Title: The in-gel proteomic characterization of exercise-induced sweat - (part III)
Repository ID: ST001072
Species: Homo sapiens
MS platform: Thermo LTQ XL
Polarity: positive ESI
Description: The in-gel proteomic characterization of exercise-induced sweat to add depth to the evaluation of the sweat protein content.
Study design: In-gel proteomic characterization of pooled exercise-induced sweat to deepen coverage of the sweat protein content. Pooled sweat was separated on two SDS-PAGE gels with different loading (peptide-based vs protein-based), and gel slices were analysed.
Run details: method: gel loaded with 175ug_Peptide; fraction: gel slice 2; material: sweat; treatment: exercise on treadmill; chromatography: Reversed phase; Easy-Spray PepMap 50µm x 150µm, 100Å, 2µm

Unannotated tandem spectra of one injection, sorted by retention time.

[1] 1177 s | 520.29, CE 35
426.96; 28 / 460.29; 26 / 477.29; 999 / 478.44; 176 / 483.76; 23 / 485.00; 24 / 501.18; 90 / 502.08; 182 / 503.07; 123 / 510.93; 46

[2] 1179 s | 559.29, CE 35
219.01; 29 / 428.23; 28 / 440.19; 117 / 464.93; 28 / 479.35; 53 / 499.25; 999 / 500.17; 27 / 517.30; 84 / 524.28; 33 / 539.27; 32 / 540.27; 34 / 541.17; 158 / 542.19; 43 / 549.89; 28

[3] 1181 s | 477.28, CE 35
236.14; 599 / 247.11; 370 / 335.38; 257 / 347.33; 327 / 363.04; 202 / 364.17; 297 / 382.90; 237 / 406.29; 482 / 440.96; 163 / 442.31; 663 / 443.37; 186 / 459.13; 999 / 460.18; 585 / 467.85; 146

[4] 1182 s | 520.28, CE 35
405.86; 20 / 426.83; 23 / 459.45; 21 / 460.35; 28 / 475.17; 24 / 477.25; 999 / 478.31; 161 / 501.26; 89 / 502.14; 186 / 503.15; 89 / 510.50; 40 / 511.46; 27

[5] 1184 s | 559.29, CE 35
219.01; 28 / 428.31; 42 / 440.28; 155 / 464.69; 24 / 479.29; 59 / 482.24; 24 / 499.31; 999 / 517.31; 91 / 524.39; 29 / 539.22; 40 / 540.40; 38 / 541.12; 161 / 542.08; 78 / 549.87; 27

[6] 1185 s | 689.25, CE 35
515.25; 65 / 553.26; 35 / 575.24; 999 / 591.25; 41 / 595.00; 38 / 629.12; 442 / 644.92; 38 / 651.26; 44 / 665.67; 46 / 670.57; 191 / 671.32; 371 / 672.34; 71 / 679.63; 49 / 680.45; 37

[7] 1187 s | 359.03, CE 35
175.02; 39 / 269.90; 31 / 314.44; 42 / 315.19; 30 / 323.08; 52 / 324.23; 56 / 330.09; 42 / 330.94; 34 / 338.93; 45 / 340.23; 133 / 340.98; 999 / 342.04; 120 / 349.42; 40 / 358.80; 78

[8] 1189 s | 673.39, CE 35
459.34; 782 / 558.65; 128 / 559.29; 856 / 575.25; 131 / 578.76; 258 / 613.22; 746 / 636.49; 128 / 637.39; 219 / 643.11; 132 / 646.13; 127 / 654.67; 897 / 655.44; 999 / 656.32; 245 / 664.08; 253

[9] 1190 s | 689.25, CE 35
515.34; 59 / 569.19; 45 / 575.27; 999 / 591.26; 51 / 594.72; 46 / 628.55; 114 / 629.20; 423 / 653.14; 52 / 659.10; 39 / 669.69; 41 / 671.01; 516 / 672.28; 137 / 679.66; 71 / 680.36; 66

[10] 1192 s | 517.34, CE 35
424.90; 80 / 425.80; 34 / 448.27; 49 / 459.07; 30 / 474.71; 29 / 477.30; 999 / 483.17; 52 / 484.31; 60 / 489.17; 41 / 500.65; 246 / 501.35; 244 / 502.17; 115 / 509.86; 94 / 510.62; 38

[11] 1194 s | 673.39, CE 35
459.31; 435 / 559.33; 469 / 575.32; 64 / 578.65; 81 / 579.64; 61 / 613.29; 340 / 636.83; 93 / 637.83; 65 / 642.33; 79 / 643.59; 107 / 653.39; 95 / 655.15; 999 / 656.24; 166 / 664.01; 170

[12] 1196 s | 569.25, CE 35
328.12; 31 / 454.87; 20 / 508.62; 208 / 509.28; 999 / 525.26; 23 / 533.05; 35 / 550.35; 49 / 551.22; 268 / 552.29; 23 / 559.21; 22 / 559.95; 23

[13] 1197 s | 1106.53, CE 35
991.74; 31 / 1041.89; 45 / 1042.58; 999 / 1063.54; 23 / 1086.79; 22 / 1087.67; 41 / 1088.49; 126

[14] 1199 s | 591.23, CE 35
477.00; 22 / 496.68; 35 / 531.23; 999 / 546.22; 51 / 547.20; 43 / 549.17; 41 / 554.95; 41 / 560.51; 24 / 572.24; 46 / 573.10; 257 / 574.10; 49 / 581.03; 26 / 582.12; 53

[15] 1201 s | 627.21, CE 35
512.82; 86 / 532.85; 152 / 566.28; 114 / 567.20; 189 / 588.42; 64 / 590.40; 248 / 591.25; 999 / 599.88; 65 / 604.46; 69 / 608.34; 527 / 609.28; 449 / 610.33; 95 / 617.24; 123 / 618.06; 167

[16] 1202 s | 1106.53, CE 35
991.94; 44 / 1024.68; 34 / 1025.64; 22 / 1041.95; 68 / 1042.65; 999 / 1069.60; 23 / 1087.12; 20 / 1088.20; 82 / 1088.96; 58

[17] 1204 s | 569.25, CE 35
328.02; 25 / 454.90; 21 / 509.12; 999 / 525.31; 27 / 533.27; 21 / 550.24; 31 / 551.14; 226 / 552.08; 37 / 559.62; 21 / 560.48; 26

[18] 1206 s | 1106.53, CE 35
1042.51; 999 / 1070.15; 24 / 1071.27; 22 / 1088.05; 120 / 1088.87; 62 / 1089.78; 26

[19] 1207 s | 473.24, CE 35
147.12; 239 / 299.21; 357 / 310.16; 243 / 341.03; 99 / 379.02; 122 / 380.12; 112 / 436.92; 180 / 443.08; 95 / 450.22; 131 / 454.29; 257 / 455.11; 999 / 456.13; 153 / 463.70; 222 / 464.64; 142

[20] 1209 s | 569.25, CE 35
454.87; 21 / 509.27; 999 / 533.24; 26 / 550.40; 54 / 551.15; 192 / 559.64; 25 / 560.59; 27

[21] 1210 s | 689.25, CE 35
515.42; 61 / 575.27; 999 / 594.93; 44 / 628.51; 81 / 629.21; 390 / 651.05; 66 / 653.31; 49 / 658.92; 88 / 669.84; 52 / 670.66; 208 / 671.39; 337 / 672.43; 92 / 674.45; 47 / 679.50; 99

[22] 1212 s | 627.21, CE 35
512.50; 90 / 531.14; 67 / 532.75; 101 / 566.19; 135 / 567.38; 225 / 583.21; 91 / 590.40; 195 / 591.27; 999 / 596.56; 84 / 607.82; 118 / 608.45; 470 / 609.40; 537 / 617.28; 108 / 618.16; 140

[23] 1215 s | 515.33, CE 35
175.07; 490 / 225.05; 134 / 242.11; 448 / 257.12; 634 / 271.18; 105 / 274.16; 197 / 341.17; 190 / 367.20; 118 / 368.21; 111 / 385.35; 114 / 480.29; 480 / 481.37; 628 / 497.33; 329 / 498.35; 999

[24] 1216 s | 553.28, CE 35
422.39; 287 / 438.18; 128 / 458.99; 36 / 493.24; 999 / 509.23; 32 / 510.27; 33 / 511.39; 44 / 518.18; 200 / 534.27; 80 / 535.11; 262 / 536.16; 333 / 543.23; 36 / 543.92; 34 / 544.64; 38

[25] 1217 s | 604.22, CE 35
490.91; 175 / 508.07; 383 / 510.97; 167 / 544.23; 744 / 545.19; 337 / 560.25; 145 / 563.08; 140 / 568.32; 669 / 569.33; 935 / 586.23; 497 / 587.16; 999 / 588.16; 273 / 595.24; 186 / 595.86; 308

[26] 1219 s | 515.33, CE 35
175.06; 511 / 225.03; 135 / 242.09; 469 / 257.07; 695 / 271.16; 113 / 274.19; 185 / 341.09; 235 / 367.20; 125 / 368.21; 130 / 385.23; 116 / 480.32; 488 / 481.36; 640 / 497.50; 357 / 498.34; 999

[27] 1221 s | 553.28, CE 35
422.21; 289 / 438.32; 142 / 459.95; 30 / 493.24; 999 / 509.39; 32 / 511.42; 56 / 517.20; 46 / 518.35; 159 / 523.11; 30 / 534.52; 160 / 535.20; 203 / 536.21; 348 / 543.49; 39 / 544.32; 52

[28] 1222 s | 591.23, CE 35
477.00; 28 / 496.72; 50 / 531.25; 999 / 546.17; 53 / 547.10; 49 / 549.27; 39 / 555.04; 36 / 569.43; 22 / 572.13; 59 / 572.74; 85 / 573.36; 227 / 574.31; 43 / 581.18; 28 / 581.83; 52

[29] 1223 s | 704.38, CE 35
260.25; 132 / 475.39; 154 / 476.40; 204 / 590.07; 197 / 640.00; 99 / 644.33; 111 / 660.38; 115 / 667.67; 138 / 668.61; 191 / 673.85; 111 / 686.11; 999 / 687.13; 415 / 694.94; 210 / 695.95; 121

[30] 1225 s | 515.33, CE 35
175.08; 450 / 224.92; 151 / 242.07; 410 / 257.16; 694 / 271.13; 106 / 274.20; 184 / 341.17; 195 / 367.20; 109 / 368.24; 102 / 385.34; 103 / 480.44; 448 / 481.44; 560 / 497.30; 325 / 498.37; 999

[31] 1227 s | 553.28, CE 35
422.37; 254 / 438.26; 92 / 438.96; 28 / 458.84; 33 / 493.28; 999 / 509.22; 42 / 511.28; 58 / 516.76; 34 / 518.11; 160 / 534.38; 105 / 535.15; 308 / 536.21; 329 / 543.35; 28 / 544.26; 93

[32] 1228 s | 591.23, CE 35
476.83; 38 / 496.78; 49 / 531.22; 999 / 546.27; 46 / 547.17; 47 / 549.36; 31 / 553.12; 29 / 554.66; 39 / 560.93; 40 / 572.30; 71 / 573.07; 259 / 573.96; 88 / 581.12; 46 / 581.85; 36

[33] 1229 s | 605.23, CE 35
490.92; 141 / 508.20; 289 / 509.23; 185 / 510.82; 204 / 544.13; 735 / 545.18; 250 / 550.11; 164 / 568.26; 411 / 569.21; 711 / 586.41; 708 / 587.27; 999 / 588.46; 151 / 595.58; 203 / 596.37; 174

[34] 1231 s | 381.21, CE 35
179.12; 145 / 247.10; 126 / 264.03; 268 / 282.11; 856 / 286.87; 72 / 287.86; 43 / 335.20; 76 / 337.14; 69 / 344.98; 94 / 353.16; 50 / 362.99; 999 / 364.07; 236 / 371.85; 68 / 380.85; 79

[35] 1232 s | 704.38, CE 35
427.16; 96 / 445.09; 97 / 475.32; 116 / 476.36; 218 / 589.97; 131 / 673.67; 150 / 674.54; 127 / 677.56; 97 / 680.18; 126 / 680.96; 99 / 685.94; 999 / 687.02; 375 / 689.03; 129 / 694.96; 183

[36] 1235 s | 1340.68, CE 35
725.59; 548 / 816.60; 420 / 925.31; 427 / 979.46; 868 / 1089.56; 604 / 1107.54; 648 / 1125.57; 412 / 1194.58; 421 / 1224.53; 379 / 1304.34; 350 / 1320.96; 446 / 1322.09; 847 / 1322.82; 999 / 1323.70; 663

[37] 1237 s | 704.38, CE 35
427.13; 88 / 445.13; 92 / 475.43; 84 / 476.36; 178 / 590.15; 112 / 610.76; 76 / 644.19; 76 / 660.17; 95 / 667.82; 122 / 680.10; 82 / 686.31; 999 / 689.02; 114 / 694.97; 157 / 695.85; 81

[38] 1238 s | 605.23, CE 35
490.92; 156 / 508.26; 257 / 510.75; 116 / 544.21; 613 / 545.13; 222 / 550.14; 125 / 568.42; 338 / 569.33; 794 / 574.02; 121 / 586.21; 492 / 587.21; 999 / 588.22; 191 / 594.85; 187 / 595.80; 178

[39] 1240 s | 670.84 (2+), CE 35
556.30; 160 / 556.92; 141 / 576.78; 238 / 610.26; 170 / 634.38; 213 / 640.32; 172 / 651.14; 170 / 652.13; 803 / 653.02; 999 / 661.28; 336 / 661.89; 330 / 725.52; 157 / 1125.26; 178 / 1126.22; 165

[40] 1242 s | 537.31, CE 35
381.28; 183 / 476.49; 44 / 477.36; 436 / 493.34; 26 / 507.20; 22 / 519.22; 999 / 520.24; 61

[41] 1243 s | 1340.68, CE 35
725.47; 239 / 961.51; 155 / 979.20; 332 / 1054.60; 185 / 1089.66; 148 / 1107.38; 398 / 1125.56; 159 / 1176.40; 150 / 1212.52; 368 / 1224.67; 186 / 1225.60; 141 / 1303.59; 201 / 1321.51; 349 / 1322.73; 999

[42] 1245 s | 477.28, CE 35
236.07; 307 / 247.04; 351 / 335.32; 190 / 347.20; 297 / 364.21; 190 / 371.20; 181 / 382.83; 178 / 383.80; 178 / 406.20; 333 / 442.34; 462 / 446.90; 171 / 458.22; 189 / 459.05; 999 / 460.14; 522

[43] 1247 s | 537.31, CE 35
381.25; 231 / 477.30; 547 / 478.30; 21 / 518.71; 191 / 519.37; 999 / 520.31; 68 / 527.57; 24

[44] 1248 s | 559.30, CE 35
428.16; 40 / 440.29; 119 / 464.81; 36 / 479.29; 65 / 499.30; 999 / 517.45; 74 / 521.25; 33 / 524.30; 37 / 539.12; 55 / 540.23; 32 / 541.06; 234 / 542.11; 73 / 549.83; 51 / 550.79; 31

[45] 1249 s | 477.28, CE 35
236.06; 526 / 247.15; 321 / 335.26; 234 / 347.23; 337 / 364.35; 172 / 370.99; 181 / 382.86; 262 / 406.24; 464 / 433.14; 177 / 442.27; 519 / 458.53; 642 / 459.28; 999 / 460.17; 495 / 461.24; 192

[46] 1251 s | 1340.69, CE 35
725.42; 232 / 816.44; 206 / 979.45; 234 / 1089.66; 154 / 1107.44; 187 / 1194.55; 243 / 1212.53; 160 / 1224.66; 180 / 1225.73; 163 / 1304.62; 233 / 1318.48; 109 / 1321.79; 197 / 1322.65; 999 / 1323.85; 133

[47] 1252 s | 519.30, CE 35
404.97; 60 / 424.89; 138 / 425.85; 67 / 475.06; 64 / 476.08; 63 / 477.34; 999 / 482.42; 67 / 483.22; 91 / 484.28; 81 / 500.33; 274 / 501.13; 734 / 502.11; 151 / 509.52; 114 / 510.59; 97

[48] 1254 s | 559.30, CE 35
440.24; 114 / 464.86; 45 / 479.31; 78 / 482.50; 35 / 499.30; 999 / 517.32; 77 / 523.03; 33 / 524.21; 43 / 539.42; 42 / 540.26; 30 / 540.88; 129 / 541.61; 168 / 542.46; 43 / 549.97; 56

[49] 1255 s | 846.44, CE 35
732.01; 212 / 732.71; 119 / 791.88; 92 / 799.96; 132 / 800.85; 89 / 801.76; 101 / 810.18; 234 / 811.35; 182 / 816.18; 133 / 826.12; 124 / 827.65; 617 / 828.49; 999 / 829.57; 415 / 831.01; 129

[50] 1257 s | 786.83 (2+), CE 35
672.85; 138 / 727.25; 114 / 732.38; 112 / 741.12; 167 / 742.26; 167 / 750.59; 144 / 756.30; 175 / 766.24; 179 / 767.49; 272 / 768.31; 628 / 769.17; 999 / 771.52; 125 / 777.32; 195 / 777.98; 218

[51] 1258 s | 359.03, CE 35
175.13; 53 / 210.92; 34 / 229.34; 33 / 264.86; 33 / 268.07; 39 / 322.38; 42 / 328.89; 58 / 330.40; 67 / 338.82; 76 / 340.15; 174 / 340.93; 999 / 342.03; 89 / 350.07; 34 / 358.75; 84

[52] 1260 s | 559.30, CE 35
219.07; 33 / 440.28; 114 / 464.97; 47 / 479.32; 82 / 499.28; 999 / 500.25; 32 / 517.30; 94 / 523.07; 39 / 524.18; 42 / 539.28; 57 / 540.66; 187 / 541.46; 217 / 542.42; 51 / 549.61; 39

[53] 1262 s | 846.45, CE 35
636.39; 81 / 731.56; 227 / 732.54; 184 / 751.69; 66 / 782.93; 67 / 799.81; 66 / 810.15; 318 / 811.28; 267 / 815.86; 105 / 816.53; 127 / 825.58; 84 / 827.80; 830 / 828.54; 999 / 829.41; 698

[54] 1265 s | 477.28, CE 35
236.22; 266 / 247.00; 200 / 347.26; 170 / 371.07; 181 / 382.99; 154 / 406.28; 172 / 440.79; 166 / 442.30; 312 / 447.10; 131 / 458.39; 213 / 459.04; 999 / 460.03; 381 / 467.62; 119 / 468.57; 111

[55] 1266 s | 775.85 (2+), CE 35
661.07; 253 / 661.90; 153 / 714.94; 212 / 730.14; 203 / 732.11; 135 / 737.11; 130 / 738.71; 150 / 739.42; 167 / 740.30; 169 / 745.33; 148 / 757.24; 999 / 758.08; 740 / 766.24; 163 / 846.44; 126

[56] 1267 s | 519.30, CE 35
404.95; 87 / 424.90; 158 / 425.86; 83 / 473.43; 86 / 475.24; 122 / 476.75; 205 / 477.39; 939 / 483.34; 103 / 489.32; 107 / 498.88; 101 / 500.47; 569 / 501.17; 999 / 502.10; 340 / 510.04; 170

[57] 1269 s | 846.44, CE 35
731.39; 96 / 732.01; 217 / 732.69; 95 / 786.06; 106 / 798.51; 78 / 799.82; 108 / 801.04; 98 / 810.37; 255 / 811.46; 178 / 816.66; 152 / 825.93; 111 / 827.50; 312 / 828.40; 999 / 829.46; 575

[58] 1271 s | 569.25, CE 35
455.01; 38 / 474.84; 43 / 508.34; 93 / 509.23; 999 / 524.25; 22 / 525.21; 28 / 530.96; 21 / 533.00; 41 / 550.37; 100 / 551.17; 293 / 552.20; 69 / 559.10; 21 / 559.88; 24 / 560.77; 65

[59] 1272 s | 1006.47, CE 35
335.16; 189 / 650.31; 430 / 651.49; 123 / 831.56; 106 / 891.86; 324 / 945.60; 163 / 968.07; 102 / 970.05; 234 / 971.31; 123 / 976.21; 251 / 979.90; 122 / 987.84; 702 / 988.57; 999 / 989.49; 659

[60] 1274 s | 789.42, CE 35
674.88; 334 / 726.32; 75 / 729.37; 87 / 743.68; 100 / 744.68; 127 / 752.23; 76 / 753.21; 275 / 754.38; 100 / 759.31; 167 / 768.22; 88 / 769.21; 73 / 770.54; 612 / 771.42; 999 / 772.58; 329

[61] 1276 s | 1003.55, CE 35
785.48; 52 / 787.66; 52 / 829.48; 999 / 847.48; 558 / 888.76; 84 / 941.57; 62 / 943.55; 210 / 959.72; 225 / 961.63; 54 / 967.37; 94 / 968.61; 44 / 984.64; 69 / 985.58; 645 / 986.68; 187

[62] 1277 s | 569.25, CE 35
328.18; 24 / 454.86; 42 / 474.79; 38 / 509.18; 999 / 525.13; 22 / 532.71; 39 / 533.32; 33 / 538.82; 31 / 547.81; 23 / 549.01; 33 / 550.99; 405 / 552.19; 56 / 559.26; 40 / 560.10; 56

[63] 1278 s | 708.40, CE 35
593.57; 127 / 594.30; 92 / 614.80; 84 / 648.29; 125 / 664.13; 184 / 664.81; 81 / 671.92; 149 / 678.31; 89 / 681.45; 92 / 690.06; 999 / 690.87; 392 / 691.53; 246 / 698.80; 114 / 699.52; 107

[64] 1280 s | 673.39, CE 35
428.23; 107 / 459.30; 520 / 558.65; 163 / 559.40; 462 / 578.91; 122 / 580.03; 108 / 613.26; 322 / 636.96; 255 / 645.92; 123 / 654.22; 350 / 655.05; 999 / 656.07; 465 / 663.65; 170 / 664.44; 123

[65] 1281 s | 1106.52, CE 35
806.17; 22 / 991.85; 60 / 1008.85; 43 / 1024.58; 21 / 1042.61; 999 / 1045.21; 40 / 1061.95; 26 / 1062.66; 23 / 1069.65; 42 / 1070.46; 23 / 1086.35; 23 / 1087.81; 121 / 1088.55; 125 / 1089.26; 32

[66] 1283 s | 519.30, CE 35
288.20; 192 / 424.78; 136 / 475.21; 100 / 477.25; 610 / 482.91; 105 / 484.24; 117 / 489.34; 96 / 499.07; 89 / 500.24; 272 / 501.15; 999 / 502.18; 248 / 503.35; 160 / 509.26; 97 / 510.13; 161

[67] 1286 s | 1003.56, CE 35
785.38; 61 / 787.53; 68 / 829.54; 999 / 847.55; 611 / 888.89; 110 / 941.56; 50 / 942.89; 43 / 943.56; 177 / 959.58; 264 / 961.61; 43 / 967.12; 82 / 984.52; 77 / 985.55; 632 / 986.60; 128

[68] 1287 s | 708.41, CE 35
378.15; 96 / 594.06; 134 / 613.51; 109 / 614.83; 88 / 648.02; 185 / 664.51; 179 / 672.10; 101 / 678.37; 107 / 684.90; 112 / 688.90; 122 / 689.69; 402 / 690.50; 999 / 691.54; 171 / 698.94; 189

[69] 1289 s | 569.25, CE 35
454.78; 75 / 474.70; 69 / 475.73; 42 / 508.70; 407 / 509.32; 999 / 524.22; 37 / 525.09; 34 / 532.95; 65 / 548.99; 59 / 550.03; 58 / 551.01; 541 / 551.97; 185 / 558.86; 35 / 560.06; 121

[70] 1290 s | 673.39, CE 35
459.32; 365 / 559.12; 291 / 578.84; 59 / 579.89; 78 / 613.30; 145 / 628.76; 61 / 636.97; 93 / 652.93; 82 / 654.29; 166 / 655.24; 999 / 656.43; 157 / 657.96; 58 / 663.74; 165 / 664.48; 130

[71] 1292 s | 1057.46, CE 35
942.61; 176 / 953.48; 330 / 966.42; 184 / 992.73; 193 / 996.53; 644 / 997.44; 240 / 1009.71; 159 / 1012.45; 301 / 1013.47; 634 / 1020.80; 232 / 1027.07; 212 / 1038.59; 821 / 1039.38; 999 / 1040.46; 281

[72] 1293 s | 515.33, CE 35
175.04; 493 / 225.02; 154 / 242.05; 488 / 257.15; 738 / 274.17; 200 / 341.11; 247 / 367.20; 153 / 368.32; 108 / 479.71; 116 / 480.46; 519 / 481.35; 545 / 496.70; 147 / 497.61; 562 / 498.42; 999

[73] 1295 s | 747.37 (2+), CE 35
417.24; 243 / 545.35; 480 / 546.36; 275 / 617.38; 644 / 618.36; 999 / 639.86; 518 / 674.47; 556 / 721.11; 280 / 728.61; 300 / 729.51; 547 / 730.46; 247 / 738.72; 297 / 858.54; 410 / 986.65; 313

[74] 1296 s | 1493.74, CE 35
858.58; 27 / 969.65; 34 / 986.62; 39 / 1347.71; 97 / 1348.66; 56 / 1365.63; 999 / 1433.68; 27 / 1458.28; 28 / 1458.95; 47 / 1459.84; 27 / 1463.77; 30 / 1475.73; 155 / 1476.84; 170

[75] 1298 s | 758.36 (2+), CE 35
530.22; 28 / 545.44; 21 / 685.58; 166 / 686.43; 21 / 694.59; 999 / 739.53; 35 / 740.36; 52 / 741.17; 78 / 748.71; 26 / 749.69; 127 / 971.33; 61 / 972.40; 25

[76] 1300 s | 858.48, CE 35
417.43; 41 / 545.31; 68 / 712.41; 113 / 713.42; 37 / 730.44; 999 / 743.98; 61 / 821.97; 37 / 823.25; 64 / 824.32; 33 / 830.92; 45 / 838.84; 45 / 839.61; 155 / 840.45; 400 / 841.47; 230

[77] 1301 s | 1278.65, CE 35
545.27; 55 / 858.48; 56 / 969.04; 35 / 969.75; 42 / 986.55; 111 / 1115.54; 41 / 1132.62; 127 / 1133.61; 85 / 1150.02; 89 / 1150.70; 999 / 1218.61; 35 / 1243.77; 62 / 1260.63; 195 / 1261.61; 221

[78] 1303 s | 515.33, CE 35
158.03; 93 / 175.10; 451 / 225.16; 107 / 242.00; 423 / 257.14; 628 / 274.11; 164 / 341.12; 183 / 367.22; 141 / 385.21; 95 / 420.71; 89 / 480.36; 419 / 481.35; 573 / 497.12; 604 / 498.33; 999

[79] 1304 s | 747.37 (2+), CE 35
545.34; 442 / 617.45; 667 / 618.41; 999 / 619.42; 245 / 639.92; 490 / 674.43; 435 / 728.53; 636 / 729.53; 636 / 730.42; 264 / 738.80; 327 / 858.61; 361 / 986.64; 373 / 1115.66; 236 / 1278.64; 236

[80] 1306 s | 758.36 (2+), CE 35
530.19; 49 / 545.35; 29 / 685.42; 117 / 686.15; 114 / 694.28; 999 / 695.00; 474 / 727.48; 27 / 739.67; 90 / 740.59; 166 / 741.57; 73 / 748.74; 33 / 749.69; 173 / 971.53; 85 / 972.46; 34

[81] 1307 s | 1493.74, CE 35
858.37; 23 / 968.51; 23 / 969.65; 47 / 986.56; 37 / 1335.49; 23 / 1347.61; 111 / 1348.81; 65 / 1365.67; 999 / 1433.77; 25 / 1458.65; 46 / 1459.83; 56 / 1463.87; 23 / 1475.81; 216 / 1476.75; 160

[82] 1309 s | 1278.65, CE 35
545.40; 29 / 858.56; 38 / 968.64; 42 / 969.62; 40 / 986.71; 79 / 1132.49; 92 / 1133.68; 61 / 1150.61; 999 / 1242.41; 31 / 1243.93; 29 / 1244.77; 27 / 1260.10; 50 / 1260.87; 163 / 1261.84; 143

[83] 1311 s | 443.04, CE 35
200.06; 290 / 264.97; 305 / 265.95; 999 / 323.07; 168 / 336.12; 102 / 348.76; 164 / 399.17; 102 / 408.06; 84 / 415.27; 88 / 422.92; 106 / 424.32; 701 / 425.08; 923 / 426.02; 619 / 442.84; 98

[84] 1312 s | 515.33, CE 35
175.11; 435 / 225.04; 104 / 242.02; 389 / 257.26; 563 / 274.14; 142 / 341.22; 176 / 367.25; 117 / 368.35; 90 / 385.23; 128 / 480.31; 456 / 481.32; 491 / 496.70; 326 / 497.42; 440 / 498.36; 999

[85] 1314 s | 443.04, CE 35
200.00; 339 / 232.07; 98 / 265.06; 319 / 265.97; 861 / 323.13; 135 / 335.96; 121 / 348.92; 122 / 399.06; 138 / 406.99; 103 / 424.16; 428 / 425.05; 999 / 426.08; 555 / 433.98; 89 / 442.80; 89

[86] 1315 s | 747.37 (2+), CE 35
417.30; 226 / 545.41; 361 / 546.37; 186 / 617.38; 523 / 618.42; 764 / 619.41; 218 / 640.07; 706 / 674.34; 328 / 727.63; 185 / 728.54; 547 / 729.51; 999 / 858.51; 347 / 986.60; 244 / 1278.71; 214

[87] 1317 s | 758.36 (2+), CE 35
530.24; 29 / 545.40; 22 / 685.30; 67 / 686.04; 119 / 694.57; 999 / 721.90; 33 / 728.50; 27 / 736.68; 23 / 739.16; 38 / 740.13; 150 / 741.13; 85 / 748.99; 23 / 749.70; 135 / 971.34; 55

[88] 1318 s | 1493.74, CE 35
858.56; 48 / 969.55; 47 / 986.59; 58 / 1330.58; 26 / 1347.63; 132 / 1348.66; 103 / 1365.62; 999 / 1366.67; 554 / 1458.20; 26 / 1458.81; 42 / 1459.68; 69 / 1475.77; 158 / 1476.74; 277 / 1477.85; 84

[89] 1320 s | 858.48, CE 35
417.41; 50 / 545.38; 94 / 712.50; 139 / 713.52; 54 / 730.00; 231 / 730.60; 999 / 743.67; 91 / 810.05; 57 / 822.12; 98 / 830.96; 97 / 838.75; 94 / 839.70; 319 / 840.50; 559 / 841.49; 295

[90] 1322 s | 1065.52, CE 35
459.34; 488 / 574.37; 786 / 589.12; 404 / 702.27; 393 / 703.48; 431 / 720.22; 476 / 773.30; 419 / 791.29; 793 / 866.49; 999 / 919.34; 513 / 1030.45; 514 / 1046.80; 718 / 1047.58; 939 / 1048.62; 474

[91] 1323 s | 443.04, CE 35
156.00; 89 / 199.96; 341 / 231.98; 119 / 264.90; 296 / 266.03; 999 / 323.03; 173 / 336.02; 119 / 348.96; 80 / 398.94; 144 / 415.13; 86 / 424.13; 347 / 425.01; 627 / 426.04; 564 / 433.48; 125
